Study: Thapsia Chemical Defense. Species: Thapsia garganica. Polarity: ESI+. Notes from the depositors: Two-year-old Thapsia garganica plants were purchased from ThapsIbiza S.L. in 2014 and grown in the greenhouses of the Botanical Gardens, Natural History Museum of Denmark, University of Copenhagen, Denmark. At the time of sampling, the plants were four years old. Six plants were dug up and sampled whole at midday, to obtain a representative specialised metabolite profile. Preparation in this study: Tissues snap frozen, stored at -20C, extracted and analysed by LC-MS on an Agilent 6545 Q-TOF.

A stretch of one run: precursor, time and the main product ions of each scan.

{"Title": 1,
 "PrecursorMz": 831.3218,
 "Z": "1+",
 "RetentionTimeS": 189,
 "peak_list": [[367.1509, 4], [381.1671, 33], [385.1613, 18], [399.1771, 25], [429.1523, 100], [430.1557, 7], [443.1680, 80], [787.3304, 7], [831.3179, 49]]}

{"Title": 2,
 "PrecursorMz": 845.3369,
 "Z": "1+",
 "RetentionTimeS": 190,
 "peak_list": [[381.1673, 19], [399.1778, 28], [443.1678, 100], [444.1695, 5], [801.3444, 4], [845.3345, 35]]}

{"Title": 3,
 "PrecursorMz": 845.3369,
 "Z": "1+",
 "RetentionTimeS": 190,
 "peak_list": [[321.1455, 3], [339.1557, 5], [381.1659, 13], [399.1780, 100], [399.2772, 3], [400.1803, 5], [443.1678, 18]]}

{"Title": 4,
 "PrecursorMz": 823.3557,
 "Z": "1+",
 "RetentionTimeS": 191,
 "peak_list": [[285.1476, 52], [297.1473, 12], [311.1277, 19], [315.1591, 20], [343.1538, 27], [371.1477, 37], [375.1797, 52], [403.1749, 38], [529.2044, 100], [823.3527, 55]]}

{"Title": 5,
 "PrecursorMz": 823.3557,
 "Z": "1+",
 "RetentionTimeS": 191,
 "peak_list": [[257.1528, 17], [283.1311, 21], [285.1476, 73], [297.1476, 31], [311.1292, 50], [315.1592, 43], [343.1537, 37], [371.1488, 75], [375.1794, 96], [529.2037, 100]]}

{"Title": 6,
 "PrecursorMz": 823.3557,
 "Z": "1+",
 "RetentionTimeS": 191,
 "peak_list": [[193.0833, 69], [237.1274, 41], [239.1430, 37], [269.1161, 61], [269.1529, 44], [271.1313, 41], [283.1321, 100], [285.1477, 99], [297.1495, 37], [311.1269, 52]]}

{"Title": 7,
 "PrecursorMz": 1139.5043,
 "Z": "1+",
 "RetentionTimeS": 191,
 "peak_list": [[529.2043, 100], [529.3117, 3], [530.2062, 19], [531.2092, 10], [633.2874, 21], [1139.4999, 9]]}

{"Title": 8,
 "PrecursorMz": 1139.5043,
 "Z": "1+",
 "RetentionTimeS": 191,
 "peak_list": [[529.2047, 100], [530.2082, 14], [531.2089, 7], [633.2879, 24]]}

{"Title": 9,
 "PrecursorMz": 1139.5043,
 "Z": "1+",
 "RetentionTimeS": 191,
 "peak_list": [[83.0484, 17], [193.0826, 70], [239.0899, 8], [291.1225, 17], [429.1503, 31], [529.2040, 100], [530.2077, 10], [531.2117, 7], [573.2642, 8], [633.2892, 21]]}

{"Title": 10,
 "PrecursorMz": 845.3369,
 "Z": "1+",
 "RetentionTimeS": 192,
 "peak_list": [[381.1667, 21], [399.1769, 26], [443.1679, 100], [801.3429, 5], [845.3342, 42]]}

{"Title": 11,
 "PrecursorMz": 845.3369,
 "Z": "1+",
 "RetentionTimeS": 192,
 "peak_list": [[339.1578, 5], [381.1680, 12], [399.1782, 100], [399.2778, 4], [443.1669, 21]]}

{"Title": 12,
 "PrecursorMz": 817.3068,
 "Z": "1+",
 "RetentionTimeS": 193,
 "peak_list": [[367.1517, 12], [385.1628, 28], [429.1521, 100], [430.1548, 4], [773.3154, 4], [817.3044, 48]]}

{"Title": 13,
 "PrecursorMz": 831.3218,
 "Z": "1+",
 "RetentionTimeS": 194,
 "peak_list": [[367.1513, 6], [381.1672, 16], [385.1624, 25], [399.1783, 21], [429.1521, 100], [430.1556, 4], [443.1682, 56], [444.1712, 3], [787.3288, 6], [831.3204, 60]]}

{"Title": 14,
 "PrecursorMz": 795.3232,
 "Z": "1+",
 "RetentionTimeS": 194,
 "peak_list": [[283.1330, 46], [285.1483, 12], [301.1435, 18], [311.1277, 7], [315.1590, 21], [329.1383, 19], [357.1331, 100], [361.1649, 30], [389.1600, 59], [795.3223, 22]]}

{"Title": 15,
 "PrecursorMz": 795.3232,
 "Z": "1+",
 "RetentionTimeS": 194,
 "peak_list": [[269.1169, 9], [283.1330, 55], [285.1490, 13], [301.1433, 18], [311.1276, 17], [315.1592, 19], [329.1385, 16], [357.1331, 100], [361.1638, 6], [389.1593, 5]]}

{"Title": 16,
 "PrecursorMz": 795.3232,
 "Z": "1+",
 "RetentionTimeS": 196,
 "peak_list": [[269.1162, 11], [283.1328, 82], [285.1485, 18], [301.1435, 33], [311.1274, 16], [315.1588, 32], [329.1385, 20], [357.1339, 100], [361.1643, 8], [389.1606, 7]]}

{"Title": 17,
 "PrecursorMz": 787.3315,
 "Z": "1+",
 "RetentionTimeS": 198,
 "peak_list": [[341.1725, 17], [381.1667, 15], [385.1624, 100], [399.1779, 21], [443.1680, 56], [787.3304, 47]]}

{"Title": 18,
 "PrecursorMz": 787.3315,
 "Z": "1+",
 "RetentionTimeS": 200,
 "peak_list": [[83.0489, 2], [192.0778, 2], [291.1223, 4], [341.1732, 2], [381.1671, 5], [385.1621, 18], [399.1784, 3], [443.1684, 10], [743.3388, 3], [787.3304, 100]]}

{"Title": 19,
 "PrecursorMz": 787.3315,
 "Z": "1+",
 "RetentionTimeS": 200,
 "peak_list": [[83.0488, 8], [192.0778, 8], [341.1717, 15], [381.1675, 14], [385.1626, 100], [385.2586, 3], [399.1775, 27], [443.1678, 73], [743.3398, 5], [787.3295, 54]]}

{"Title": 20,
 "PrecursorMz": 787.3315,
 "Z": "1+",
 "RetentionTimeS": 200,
 "peak_list": [[83.0491, 13], [192.0775, 8], [295.1661, 4], [339.1561, 6], [341.1728, 91], [381.1669, 15], [385.1628, 23], [399.1781, 100], [400.1808, 5], [443.1678, 15]]}

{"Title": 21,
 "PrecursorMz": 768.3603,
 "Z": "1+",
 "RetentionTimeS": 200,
 "peak_list": [[271.1691, 100], [283.1324, 20], [315.1603, 11], [317.1747, 45], [329.1393, 15], [345.1702, 77], [357.1337, 49], [361.1644, 18], [389.1596, 59], [768.3599, 85]]}

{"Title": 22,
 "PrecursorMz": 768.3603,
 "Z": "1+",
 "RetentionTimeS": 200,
 "peak_list": [[239.1429, 9], [271.1697, 100], [283.1331, 28], [285.1484, 10], [313.1434, 15], [315.1583, 10], [317.1753, 30], [329.1385, 9], [345.1694, 29], [357.1338, 59]]}

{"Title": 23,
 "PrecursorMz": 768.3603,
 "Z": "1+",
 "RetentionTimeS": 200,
 "peak_list": [[197.1320, 60], [211.1479, 100], [225.1272, 21], [239.1426, 45], [269.1172, 41], [271.1693, 97], [283.1324, 69], [285.1478, 31], [313.1439, 20], [357.1328, 20]]}

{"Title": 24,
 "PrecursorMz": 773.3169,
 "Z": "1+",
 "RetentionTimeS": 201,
 "peak_list": [[341.1727, 13], [367.1523, 7], [385.1625, 100], [386.1658, 4], [429.1523, 68], [773.3144, 47]]}

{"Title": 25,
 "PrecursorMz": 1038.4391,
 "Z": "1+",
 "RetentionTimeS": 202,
 "peak_list": [[193.0827, 6], [195.0997, 4], [291.1229, 6], [529.2046, 75], [530.2075, 77], [531.2197, 100], [532.2231, 75]]}

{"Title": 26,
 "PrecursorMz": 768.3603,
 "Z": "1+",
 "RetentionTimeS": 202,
 "peak_list": [[271.1693, 100], [283.1320, 24], [285.1478, 10], [299.1643, 8], [301.1429, 7], [313.1439, 21], [317.1735, 20], [345.1693, 16], [357.1330, 45], [389.1598, 8]]}

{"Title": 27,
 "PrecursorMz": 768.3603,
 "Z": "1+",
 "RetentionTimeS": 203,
 "peak_list": [[197.1322, 50], [211.1103, 20], [211.1474, 88], [239.1427, 52], [255.1372, 18], [267.1366, 19], [269.1169, 41], [271.1691, 100], [283.1320, 74], [285.1487, 30]]}

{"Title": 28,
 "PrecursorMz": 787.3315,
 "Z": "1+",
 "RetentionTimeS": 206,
 "peak_list": [[341.1720, 11], [381.1665, 11], [385.1621, 100], [399.1780, 15], [443.1676, 37], [743.3386, 4], [787.3301, 64]]}

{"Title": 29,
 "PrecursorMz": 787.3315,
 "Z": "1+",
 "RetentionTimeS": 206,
 "peak_list": [[297.1831, 6], [339.1565, 3], [341.1726, 100], [381.1673, 9], [385.1627, 34], [399.1779, 88], [443.1676, 10]]}

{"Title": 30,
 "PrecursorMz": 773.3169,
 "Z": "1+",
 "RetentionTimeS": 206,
 "peak_list": [[341.1727, 12], [367.1511, 5], [385.1626, 100], [386.1655, 4], [429.1529, 50], [729.3253, 4], [773.3149, 69]]}
